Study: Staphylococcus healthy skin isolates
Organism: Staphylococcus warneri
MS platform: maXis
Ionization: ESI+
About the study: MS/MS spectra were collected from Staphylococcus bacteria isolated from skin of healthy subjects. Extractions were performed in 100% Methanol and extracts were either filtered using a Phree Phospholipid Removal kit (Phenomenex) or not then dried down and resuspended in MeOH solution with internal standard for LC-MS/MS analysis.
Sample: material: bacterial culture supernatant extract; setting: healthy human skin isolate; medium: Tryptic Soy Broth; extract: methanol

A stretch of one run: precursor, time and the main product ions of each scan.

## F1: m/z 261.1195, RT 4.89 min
mz,intensity
123.083,20
166.080,9
186.087,19
188.074,18
215.763,3
219.113,25
261.119,100

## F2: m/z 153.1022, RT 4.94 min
mz,intensity
97.078,5
124.094,19
135.098,21
153.101,100

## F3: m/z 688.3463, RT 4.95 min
mz,intensity
116.071,14
183.150,32
185.154,5
186.127,6
197.099,4
201.127,5
211.145,42
217.083,6
229.157,7
250.064,12
257.033,4
268.072,39
269.073,18
308.073,4
326.049,5
326.123,7
326.209,100
327.203,7
331.160,6
335.150,78
336.155,26
360.192,7
363.145,51
364.150,32
379.131,5
392.903,4
460.191,19
461.193,11
462.203,8
507.051,5
573.274,51
574.286,14
615.336,4
660.194,5
686.317,6
688.343,17

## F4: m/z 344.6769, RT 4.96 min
mz,intensity
86.096,18
116.053,20
116.073,100
117.075,40
148.081,14
163.069,11
200.151,14
214.078,18
217.150,10
229.161,8
230.122,10
231.131,10
242.132,22
243.139,12
251.148,13
251.215,13
263.117,17
264.103,9
267.087,21
268.078,42
269.077,8
288.104,17
303.126,12
305.037,12
307.057,8
307.153,11
308.099,8
309.102,21
321.082,12
327.024,18
335.110,6
335.156,94
336.140,19
337.164,19

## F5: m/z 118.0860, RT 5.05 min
mz,intensity
86.515,23
118.087,100

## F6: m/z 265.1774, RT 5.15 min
mz,intensity
142.944,7
149.054,8
157.133,7
173.112,7
205.127,9
213.976,3
233.115,16
249.210,5
250.128,6
265.181,100

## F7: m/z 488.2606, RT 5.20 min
mz,intensity
107.086,8
119.082,22
173.100,19
175.043,22
217.137,21
233.047,23
233.132,19
245.127,22
263.155,17
269.075,16
270.085,20
281.147,23
299.163,11
313.105,14
333.113,15
348.181,17
369.196,11
415.089,17
415.207,100
416.222,27
443.137,14
448.181,19
471.149,13

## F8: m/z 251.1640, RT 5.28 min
mz,intensity
195.130,100
196.104,57
211.158,78

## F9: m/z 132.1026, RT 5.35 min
mz,intensity
86.094,23
113.056,13
132.105,100

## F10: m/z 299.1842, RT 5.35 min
mz,intensity
95.081,6
234.039,6
239.239,8
240.208,11
253.186,10
255.020,8
257.242,15
258.250,12
261.220,11
275.271,9
279.213,12
283.271,11
291.017,13
292.946,7
299.182,100

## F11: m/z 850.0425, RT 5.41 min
mz,intensity
228.925,7
233.169,10
296.926,8
297.923,6
299.935,10
312.169,6
317.274,6
319.940,7
320.909,6
331.210,7
345.141,8
380.156,6
387.082,9
389.952,7
404.248,7
407.143,7
430.198,7
431.928,8
437.155,6
471.962,6
475.958,7
479.939,6
542.748,10
613.347,7
635.217,7
636.009,7
655.973,9
676.003,14
721.236,6
741.324,7
783.615,6
808.007,100
808.949,12
809.000,26
847.931,7
850.049,26

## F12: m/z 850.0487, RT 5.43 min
mz,intensity
169.098,8
182.965,8
184.103,9
228.873,8
229.156,10
230.940,7
236.961,26
248.924,8
266.883,9
279.180,9
300.936,8
317.266,11
337.225,8
357.956,11
359.949,9
401.145,8
431.958,11
434.967,9
440.885,8
477.161,9
543.974,15
563.814,9
614.000,10
674.347,10
675.956,12
675.999,10
676.967,11
732.271,8
752.915,10
805.263,9
807.050,9
807.938,29
808.013,100
808.964,17
809.016,24
850.056,85

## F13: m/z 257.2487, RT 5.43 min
mz,intensity
156.083,85
170.099,68
185.081,38
187.078,45
197.125,52
212.138,100
213.149,31
232.893,28
241.068,28
242.102,28
257.250,81

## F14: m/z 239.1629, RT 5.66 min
mz,intensity
142.051,12
221.193,16
232.904,13
239.164,100

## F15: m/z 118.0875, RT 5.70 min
mz,intensity
118.088,100
118.125,15

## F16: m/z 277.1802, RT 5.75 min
mz,intensity
119.048,18
165.033,20
167.038,15
193.120,18
205.102,14
221.100,21
221.121,73
222.114,43
229.157,29
254.075,18
260.895,13
277.184,100

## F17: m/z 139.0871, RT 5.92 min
mz,intensity
109.077,11
121.068,14
122.083,16
139.088,100

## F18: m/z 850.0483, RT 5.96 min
mz,intensity
186.986,11
225.929,19
245.934,13
246.918,12
248.912,14
290.892,10
319.927,29
337.933,12
357.950,13
359.939,14
370.973,12
380.972,10
397.159,12
430.197,12
438.891,10
447.914,10
462.975,9
519.180,10
523.918,13
523.955,9
543.961,9
563.975,17
607.942,11
635.835,13
635.990,12
655.068,9
675.972,20
677.016,9
755.245,10
766.003,9
795.007,9
807.991,100
808.133,12
808.970,17
809.009,21
850.048,41

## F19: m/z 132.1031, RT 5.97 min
mz,intensity
86.096,32
91.048,5
113.062,5
118.946,11
132.103,100

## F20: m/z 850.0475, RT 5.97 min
mz,intensity
169.096,14
183.146,7
227.942,9
236.962,6
237.949,6
246.922,9
249.857,10
257.046,8
298.901,7
299.924,6
304.927,7
319.934,10
330.957,6
358.917,7
359.880,6
361.924,6
365.844,12
418.139,6
432.939,6
458.893,7
472.152,7
481.268,8
561.970,10
563.962,7
583.978,6
635.964,6
639.043,6
654.940,8
655.995,6
671.080,7
675.965,6
807.990,100
808.965,12
809.992,16
829.251,6
847.168,10

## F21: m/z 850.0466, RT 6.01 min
mz,intensity
224.101,7
228.915,7
229.153,7
232.909,7
247.036,7
247.929,7
258.107,9
263.093,13
298.006,9
299.852,8
305.945,10
320.072,8
320.921,7
340.162,7
361.932,6
376.980,8
389.967,10
432.161,7
439.758,7
451.966,13
452.943,6
453.228,6
469.044,9
501.062,7
522.216,10
543.931,8
581.995,8
602.991,7
671.859,8
675.862,8
675.976,14
696.001,7
783.895,11
807.935,12
808.003,100
809.053,16

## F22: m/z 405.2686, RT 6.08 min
mz,intensity
116.072,15
197.120,12
212.854,10
223.099,9
260.191,15
275.129,8
341.189,6
343.215,6
357.851,6
361.212,8
363.021,9
403.099,5
405.267,100

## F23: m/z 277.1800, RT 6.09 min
mz,intensity
157.104,22
159.124,71
160.013,10
164.937,41
169.095,30
179.109,27
194.028,14
194.122,26
204.094,50
217.155,49
219.969,46
221.091,31
221.118,88
233.123,22
235.054,28
235.173,100
257.272,33
259.881,21

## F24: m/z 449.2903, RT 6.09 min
mz,intensity
188.061,16
219.112,69
228.863,53
243.119,47
248.804,81
255.146,53
285.224,74
360.039,45
366.127,30
373.104,78
380.814,100
390.390,54
402.226,50
447.285,65

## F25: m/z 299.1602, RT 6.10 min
mz,intensity
96.092,79
123.113,75
186.149,22
211.065,63
239.010,79
257.270,20
258.244,37
265.216,42
275.227,64
295.063,100

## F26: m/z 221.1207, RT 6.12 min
mz,intensity
105.071,22
125.100,14
161.100,100
198.954,20
221.117,12

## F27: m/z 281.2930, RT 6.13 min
mz,intensity
80.947,9
97.074,15
111.119,7
119.090,17
120.084,9
139.069,11
199.106,20
219.017,11
222.023,8
237.146,8
247.048,13
279.260,7
281.292,100

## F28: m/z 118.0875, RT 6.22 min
mz,intensity
91.015,9
118.085,100

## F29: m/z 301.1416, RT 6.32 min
mz,intensity
84.082,16
235.236,9
242.150,13
242.998,9
283.242,17
299.165,13
301.144,100

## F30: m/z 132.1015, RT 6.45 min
mz,intensity
86.095,34
90.951,13
113.964,10
132.099,100

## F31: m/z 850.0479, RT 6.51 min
mz,intensity
115.085,16
225.940,8
236.968,12
240.025,12
242.086,10
268.932,8
297.171,8
297.921,10
299.928,20
307.996,8
317.941,7
342.166,9
349.945,9
355.206,9
401.957,8
452.024,12
471.927,6
482.986,8
522.015,15
543.976,8
551.911,6
563.895,8
563.929,8
584.982,7
627.023,6
659.213,6
675.996,22
676.993,7
704.867,8
775.373,9
777.940,7
807.897,10
807.992,100
809.006,9
813.141,13
847.940,10

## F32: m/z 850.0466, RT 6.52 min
mz,intensity
155.980,23
190.045,11
219.098,15
227.920,9
235.980,15
251.143,14
320.894,14
320.926,9
325.227,15
327.951,13
336.879,12
360.961,12
396.098,11
429.957,13
473.962,13
484.986,9
518.744,12
523.892,7
543.979,13
544.740,15
553.058,7
563.977,15
564.930,9
583.963,21
635.962,8
675.950,23
675.997,26
751.341,12
751.374,10
807.828,15
807.862,10
807.911,13
807.987,100
809.021,49
810.024,14
850.041,61

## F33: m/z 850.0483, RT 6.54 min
mz,intensity
221.951,7
248.905,6
249.901,7
276.982,6
298.149,5
299.886,7
299.931,10
329.959,9
339.936,6
340.921,6
377.984,5
451.972,6
458.149,4
479.999,7
528.762,4
543.973,7
550.673,3
551.100,6
583.986,7
601.024,7
639.087,6
657.972,6
675.856,6
675.932,8
675.976,14
676.970,3
695.907,9
763.349,9
807.843,10
807.896,6
808.003,100
808.885,12
809.002,25
816.879,5
847.116,3

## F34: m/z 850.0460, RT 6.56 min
mz,intensity
227.794,9
227.933,27
252.135,13
258.984,8
271.014,7
297.935,13
328.948,10
338.933,13
343.216,11
367.113,11
392.279,13
412.268,7
418.919,12
442.010,9
460.980,11
467.198,13
510.858,6
516.004,8
523.943,8
563.954,15
568.110,9
569.226,13
635.073,10
675.978,27
676.976,12
701.250,9
778.675,9
807.877,15
808.001,100
808.717,10
808.901,14
808.958,9
809.012,41
830.481,13
848.488,8
850.038,56

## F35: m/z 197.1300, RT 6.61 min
mz,intensity
169.139,6
172.977,7
180.103,3
197.131,100

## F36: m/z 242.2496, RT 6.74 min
mz,intensity
102.092,10
123.115,5
202.186,6
225.127,5
242.248,100

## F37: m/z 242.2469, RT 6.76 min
mz,intensity
85.092,17
142.928,12
195.933,12
205.097,6
242.248,100

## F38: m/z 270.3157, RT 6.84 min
mz,intensity
176.086,7
230.131,5
270.319,100

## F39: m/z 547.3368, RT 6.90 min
mz,intensity
212.953,3
263.045,27
264.009,5
264.042,6
268.884,4
274.117,7
277.112,5
280.846,10
306.873,6
319.061,4
319.111,82
320.091,8
375.064,10
375.108,9
375.174,100
376.174,37
394.187,11
431.229,26
448.264,8
453.183,4
487.217,6
487.301,70
487.532,4
488.302,29
489.296,10
492.204,8
505.307,7
506.309,8
509.292,3
532.647,6
545.196,6
545.408,7
547.340,6

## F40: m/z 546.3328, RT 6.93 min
mz,intensity
208.918,7
219.071,6
242.933,8
262.030,8
263.045,62
264.222,4
276.115,9
319.112,26
319.147,10
335.106,6
358.996,3
368.038,11
371.877,6
375.117,5
375.170,94
376.179,39
393.144,10
425.273,13
431.184,8
431.226,28
432.208,4
432.234,4
453.216,4
475.213,4
487.300,100
487.757,6
488.307,21
488.362,9
490.323,4
509.279,4
528.957,3
